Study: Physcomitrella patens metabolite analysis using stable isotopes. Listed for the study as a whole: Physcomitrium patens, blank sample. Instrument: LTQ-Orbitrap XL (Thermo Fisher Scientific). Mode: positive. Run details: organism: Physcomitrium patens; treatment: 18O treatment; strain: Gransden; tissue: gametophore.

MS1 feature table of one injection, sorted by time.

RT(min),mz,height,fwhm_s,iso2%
18.83,309.179,1.6e4,10,-
18.87,369.644,1.3e5,10,-
18.87,886.465,3.8e4,7,-
18.91,274.238,1.4e5,12,17
18.91,423.143,2.1e4,10,-
18.95,337.212,1.1e5,12,-
18.95,112.018,2.1e4,10,-
18.99,388.254,1.0e5,13,-
18.99,443.170,3.0e4,8,-
18.99,114.091,2.7e4,10,-
18.99,371.228,2.0e4,13,-
19.04,174.112,1.5e5,8,-
19.04,314.217,3.5e4,13,-
19.04,245.186,1.8e4,13,-
19.08,171.149,1.4e5,55,-
19.08,219.170,9.6e4,10,-
19.08,156.102,5.2e4,10,-
19.08,406.747,4.4e4,10,-
19.08,548.161,3.7e4,10,38
19.08,531.135,3.7e4,10,31
19.08,451.168,2.5e4,18,-
19.08,438.197,2.4e4,13,-
19.08,305.189,2.4e4,10,-
19.08,328.200,1.6e4,15,-
19.12,374.145,1.1e5,13,-
19.12,382.161,8.9e4,10,-
19.12,404.155,6.5e4,13,-
19.12,379.651,5.6e4,15,-
19.12,328.103,5.2e4,10,-
19.12,380.653,3.4e4,15,-
19.12,410.166,3.3e4,18,23
19.12,398.166,1.8e4,13,-
19.16,217.097,1.1e5,10,-
19.16,195.088,9.4e4,119,-
19.16,756.291,7.4e4,25,68
19.16,372.093,4.9e4,15,-
19.16,760.300,3.6e4,25,63
19.16,147.044,2.9e4,13,-
19.16,358.197,2.6e4,10,-
19.16,381.655,2.0e4,18,-
